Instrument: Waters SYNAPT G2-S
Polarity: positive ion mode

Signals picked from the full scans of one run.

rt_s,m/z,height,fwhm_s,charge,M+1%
503,331.209,3.4e2,56,-,-
503,148.088,3.4e2,68,-,-
508,263.199,2.7e3,16,-,-
508,213.111,4.7e2,15,-,-
508,107.967,1.9e2,40,-,-
516,124.965,9.6e2,96,-,-
516,293.209,6.8e2,65,-,-
516,351.193,5.6e2,21,-,-
516,669.395,4.4e2,12,-,-
516,126.960,3.9e2,89,-,-
519,579.352,1.7e3,12,-,-
519,317.209,6.1e2,20,-,-
519,605.387,5.8e2,20,-,-
524,277.214,2.2e3,20,-,-
524,565.996,2.0e3,15,3,110
524,801.460,1.8e3,17,-,-
524,317.118,1.8e3,20,-,-
524,713.906,1.7e3,12,-,-
524,279.193,1.4e3,37,-,-
524,544.322,5.5e2,15,-,-
524,133.086,3.9e2,25,-,-
528,156.042,4.6e2,76,-,-
531,592.876,2.6e3,12,-,-
531,504.826,2.5e3,12,-,-
531,349.234,4.6e2,33,-,-
536,485.289,2.7e3,15,-,-
540,507.328,3.1e3,17,-,-
540,313.214,2.3e3,21,1,18
540,291.229,1.9e3,17,-,-
540,550.431,1.7e3,25,1,44
540,624.372,1.1e3,12,-,-
540,343.225,8.3e2,17,-,-
540,321.239,7.3e2,57,-,-
540,345.238,6.4e2,33,-,-
540,605.551,4.1e2,41,-,-
540,308.206,2.8e2,56,-,-
544,419.276,2.5e3,17,-,-
544,463.303,1.9e3,24,-,-
544,174.090,3.7e2,72,-,-
544,305.158,3.0e2,20,-,-
548,282.279,1.0e3,17,-,-
548,242.848,8.3e2,65,-,-
548,282.221,8.0e2,108,-,-
548,152.023,4.9e2,36,-,-
553,171.149,1.7e3,128,-,-
553,399.212,5.4e2,20,-,-
553,307.223,5.3e2,28,-,-
553,561.359,5.1e2,40,-,-
553,393.297,3.4e2,36,-,-
553,258.822,2.3e2,33,-,-
556,305.245,1.4e3,23,1,25
556,352.897,7.2e2,190,-,-
556,220.112,5.9e2,104,-,-
556,239.089,5.4e2,64,-,-
556,414.270,5.0e2,61,-,-
556,310.836,3.6e2,49,-,-
556,346.786,3.5e2,25,-,-
556,663.458,3.4e2,43,-,-
556,338.342,2.8e2,56,-,-
560,473.343,1.3e3,23,-,-
560,187.126,1.1e3,278,-,-
560,374.303,6.5e2,28,-,-
560,138.055,5.9e2,84,-,-
560,128.954,5.7e2,35,-,-
560,350.254,5.4e2,73,-,-
560,258.280,5.4e2,76,-,-
560,151.097,4.0e2,41,-,-
560,622.472,3.9e2,41,-,-
560,268.851,3.2e2,76,-,-
560,624.846,3.2e2,80,-,-
560,270.976,2.2e2,25,-,-
564,430.913,1.3e3,162,-,-
564,200.863,9.4e2,56,-,-
564,355.245,6.1e2,25,-,-
564,273.094,5.9e2,139,-,-
564,145.106,5.2e2,79,-,-
564,446.887,5.1e2,108,-,-
564,326.381,4.4e2,41,-,-
564,377.267,4.3e2,20,-,-
564,287.147,4.0e2,83,-,-
564,164.930,3.6e2,92,-,-
564,275.161,3.0e2,20,-,-
564,295.152,2.6e2,31,-,-
564,436.857,2.4e2,48,-,-
564,307.151,2.3e2,83,-,-
564,310.201,2.2e2,35,-,-
568,327.230,1.9e3,23,-,-
568,166.084,1.7e3,136,1,17
568,261.110,1.4e3,155,-,-
568,360.244,1.2e3,162,-,-
568,371.255,1.1e3,16,-,-
568,243.121,1.0e3,242,-,-
568,557.094,1.0e3,12,1,39
568,271.188,9.9e2,84,-,-
568,575.413,5.0e2,28,-,-
568,307.187,4.4e2,84,-,-
568,182.058,4.0e2,104,-,-
568,172.153,3.8e2,49,-,-
568,241.178,3.4e2,72,-,-
568,178.134,3.3e2,36,-,-
